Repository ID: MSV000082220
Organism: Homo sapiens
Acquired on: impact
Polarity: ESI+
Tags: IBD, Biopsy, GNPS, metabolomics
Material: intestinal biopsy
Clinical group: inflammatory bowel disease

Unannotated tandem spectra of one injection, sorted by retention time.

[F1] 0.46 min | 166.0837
# M/Z	rel_int
79.0537	5
84.9585	13
91.0515	7
93.0678	5
102.9692	5
103.0521	94
104.0552	8
105.0502	5
120.0788	100
121.0815	15

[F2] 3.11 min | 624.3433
# M/Z	rel_int
477.9833	4
540.0002	11
622.0219	100

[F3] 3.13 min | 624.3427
# M/Z	rel_int
477.9834	4
539.9998	11
622.0223	100

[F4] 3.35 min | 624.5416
# M/Z	rel_int
477.9839	4
540.0002	11
622.0219	100
623.0245	16

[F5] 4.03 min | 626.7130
# M/Z	rel_int
84.0801	8
86.0940	4
102.0533	4
110.0673	8
120.0778	13
129.0986	28
136.0705	8
159.0876	6
393.9664	6
477.9835	6
478.9860	10
540.9985	18
541.9993	6
559.0111	4
622.0265	5
623.0243	100
624.0256	94
625.0288	9

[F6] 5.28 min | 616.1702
# M/Z	rel_int
539.9958	2
555.1609	2
557.1573	35
558.0086	2
558.1601	14
559.1644	2
614.1741	7
616.1703	100

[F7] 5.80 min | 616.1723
# M/Z	rel_int
245.9300	9
331.9509	22
351.9544	9
393.9699	20
413.9660	13
415.9621	22
455.9896	15
475.9891	24
477.9823	38
539.9995	78
557.1562	28
558.0105	27
558.1624	10
616.1711	100

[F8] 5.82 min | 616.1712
# M/Z	rel_int
331.9489	22
351.9601	9
393.9582	20
413.9701	19
455.9784	24
475.9868	21
477.9837	27
539.9999	72
557.1589	30
558.0041	24
558.1576	19
616.1726	100

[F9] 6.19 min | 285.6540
# M/Z	rel_int
104.1037	51
112.9889	28
124.9970	23
131.0005	44
136.9283	37
149.0107	25
154.9380	36
162.9428	21
172.9496	30
180.9561	51
184.0703	100
190.9583	16
198.9639	35
210.9654	25
216.9769	35
228.9743	33
244.0190	17

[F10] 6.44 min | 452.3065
# M/Z	rel_int
155.0098	6
280.2953	100
281.3001	33
298.3054	30
378.2696	5
452.3079	14

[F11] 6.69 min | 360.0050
# M/Z	rel_int
102.0904	4
106.0836	5
340.3510	11
358.3636	100

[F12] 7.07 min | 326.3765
# M/Z	rel_int
186.2185	22
326.3753	100

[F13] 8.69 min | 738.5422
# M/Z	rel_int
124.9944	1
184.0701	8
484.3174	1
735.5561	1
738.5412	100

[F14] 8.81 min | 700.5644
# M/Z	rel_int
184.0704	68
252.2661	11
264.2653	100
265.2683	18
282.2763	12
502.4897	5
520.5039	14
521.5017	6
682.5547	8

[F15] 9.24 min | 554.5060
# M/Z	rel_int
252.2654	36
253.2670	5
264.2658	100
265.2675	27
282.2743	23
300.2845	5
518.4865	7
551.6260	39
552.6320	11

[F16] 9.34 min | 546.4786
# M/Z	rel_int
262.2482	18
546.4801	100

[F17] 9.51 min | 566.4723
# M/Z	rel_int
202.0393	5
214.0354	5
252.2660	6
262.2500	9
264.2658	100
265.2689	16
282.2752	12
283.2794	5
563.5026	5
566.4720	7

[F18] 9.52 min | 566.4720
# M/Z	rel_int
250.2516	9
252.2635	8
262.2486	85
263.2527	12
264.2650	100
265.2681	16
280.2589	11
282.2746	13
546.4037	4
546.5178	4
563.5038	4
566.4733	4

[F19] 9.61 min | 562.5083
# M/Z	rel_int
250.2538	3
252.2652	6
262.2495	32
263.2537	9
264.2654	37
265.2676	7
280.2577	6
282.2757	9
516.5078	3
546.5172	4
559.5059	4
560.4962	54
562.5104	100

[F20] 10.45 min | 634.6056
# M/Z	rel_int
238.2486	7
250.2497	91
251.2530	11
262.2491	100
263.2505	19
264.2653	48
265.2668	10
268.2582	11
280.2585	11
282.2694	9
310.3067	5
616.5966	14
617.5980	8

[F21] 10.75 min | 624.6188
# M/Z	rel_int
477.9818	4
539.9994	14
558.0114	5
606.6106	6
622.0213	100
623.0261	17

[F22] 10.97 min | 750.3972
# M/Z	rel_int
709.3744	100
710.3761	46
711.3741	54
712.3731	18
